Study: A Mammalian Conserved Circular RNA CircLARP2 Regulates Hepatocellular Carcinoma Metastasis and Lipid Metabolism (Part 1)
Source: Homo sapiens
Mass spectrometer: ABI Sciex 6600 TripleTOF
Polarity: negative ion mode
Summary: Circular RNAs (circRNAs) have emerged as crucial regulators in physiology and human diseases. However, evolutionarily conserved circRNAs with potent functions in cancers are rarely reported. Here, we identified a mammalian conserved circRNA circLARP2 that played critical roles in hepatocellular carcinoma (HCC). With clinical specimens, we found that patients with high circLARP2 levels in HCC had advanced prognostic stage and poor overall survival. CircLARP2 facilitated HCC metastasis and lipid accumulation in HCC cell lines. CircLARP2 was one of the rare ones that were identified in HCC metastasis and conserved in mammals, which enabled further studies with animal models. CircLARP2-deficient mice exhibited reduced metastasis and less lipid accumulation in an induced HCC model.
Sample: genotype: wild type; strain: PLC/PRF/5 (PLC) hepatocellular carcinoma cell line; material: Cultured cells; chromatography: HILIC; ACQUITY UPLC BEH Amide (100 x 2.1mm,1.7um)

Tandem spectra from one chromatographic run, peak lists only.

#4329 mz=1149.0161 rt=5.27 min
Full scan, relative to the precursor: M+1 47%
strong (>30%): 820.9990 902.9936 985.0056
medium (5-30%): 387.0192 469.0284 470.0362 552.0370 634.0366 656.9908 738.9897 986.0025 1066.9987
weak (<5%): 305.0184 388.0261 551.0173 574.9777 633.0286 716.0306 821.9977 904.0157 1068.0040 1149.0090

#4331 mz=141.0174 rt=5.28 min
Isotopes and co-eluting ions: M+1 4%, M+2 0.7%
strong (>30%): 59.0147

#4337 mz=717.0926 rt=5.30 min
strong (>30%): 141.0177 223.0178 305.0233 306.0229 307.0242 387.0274 389.0314
medium (5-30%): 142.0206 143.0204 224.0219 225.0263 328.9785 388.0315 410.9833 469.0252 471.0297
weak (<5%): 59.0179 470.0300 492.9962

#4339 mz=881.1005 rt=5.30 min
strong (>30%): 305.0208 387.0247 388.0315 389.0341 469.0283 470.0331 471.0297 551.0305 553.0311 635.0346
medium (5-30%): 141.0193 223.0157 224.0262 306.0229 307.0291 410.9862 492.9899 552.0270 574.9911 633.0320 634.0364 717.0273
weak (<5%): 142.0206 143.0221 225.0220 328.9887 472.0305 554.0394 656.9943 715.0383

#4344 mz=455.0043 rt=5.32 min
strong (>30%): 127.0011 141.0178
medium (5-30%): 45.0000 59.0136 127.9975 209.0075
weak (<5%): 223.0221

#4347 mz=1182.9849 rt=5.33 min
strong (>30%): 958.9724 1040.9662 1122.9773
medium (5-30%): 608.9883 690.9800 772.9866 794.9631 854.9746 876.9763 936.9951 959.9691 1018.9960 1019.0139 1019.0723 1123.9993
weak (<5%): 305.0310 526.9834 527.0867 633.0399 691.0981 715.0391 762.9947 797.0365 844.9545 855.0978 877.0220 877.9543 878.0085 879.0497 926.9574 937.0983 937.9976 1041.9637 1042.0001 1062.9691 1122.8501

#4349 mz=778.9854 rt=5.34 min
strong (>30%): 141.0228 410.9838 450.9747 492.9843 532.9742 614.9811
medium (5-30%): 59.0136 223.0222 286.9816 288.0037 305.0237 328.9814 368.9660 369.0119 370.0085 411.9843 451.9928 452.0137 452.0795 473.0085 474.0511 516.9323 532.0501 533.9868 574.9581 574.9885 615.9850 637.0305 660.0529 680.9698 696.9839 762.9520 762.9753
weak (<5%): 474.0144 556.0495 570.9389

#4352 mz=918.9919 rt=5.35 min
strong (>30%): 141.0159 305.0279 387.0215 469.0247 551.0266 574.9737 633.0208 657.0081 715.0375 738.9965 797.0427
medium (5-30%): 223.0176 328.9807 328.9960 410.9544 410.9886 449.0690 492.9832 493.9789 530.0608 531.0609 590.9595 612.0701 613.0577 613.0717 657.9845 672.9655 694.0623 695.0437 739.9823 754.9722 820.9940 836.9457 836.9742 879.0103
weak (<5%): 312.6979

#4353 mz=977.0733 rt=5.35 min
strong (>30%): 387.0215 469.0247 551.0266 633.0278 715.0338
medium (5-30%): 141.0159 223.0134 305.0181 484.9978 567.0028 634.0252 648.9974 730.9929 797.0507 813.0096 813.0496
weak (<5%): 388.0256 402.9920 410.9800 470.0143 552.0265 632.9713 716.0374 731.1259 732.0190 796.9872 797.0903 879.0519

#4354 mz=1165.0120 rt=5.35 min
strong (>30%): 469.0278 551.0266 633.0420 715.0450 820.9940 879.0478 903.0095 918.9854 985.0001 1000.9799 1082.9744
medium (5-30%): 141.0209 305.0107 387.0187 656.9756 656.9937 657.0261 738.9888 739.0117 754.9567 754.9837 797.0626 836.9295 836.9539 836.9783 918.9471 961.0470 1043.0005 1043.0458 1043.0867 1066.9836 1067.0433 1082.9282 1083.0114 1083.0299 1125.0428

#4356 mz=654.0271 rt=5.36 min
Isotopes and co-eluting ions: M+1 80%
strong (>30%): 408.0172
medium (5-30%): 326.0234 490.0207
weak (<5%): 141.0175 224.0217 409.0226 490.0549

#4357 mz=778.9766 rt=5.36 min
strong (>30%): 408.0201 410.9772 450.9678 492.9801 532.9828 614.9832
medium (5-30%): 59.0081 59.0157 123.9991 141.0209 223.0197 305.0083 305.0255 326.0157 328.9833 368.9679 369.9888 370.0132 411.9834 451.0692 451.9590 493.0144 532.2208 533.0542 533.9727 533.9922 570.9410 574.9602 574.9973 598.9520 598.9796 680.9574 696.9639 697.0084 762.9465 762.9852
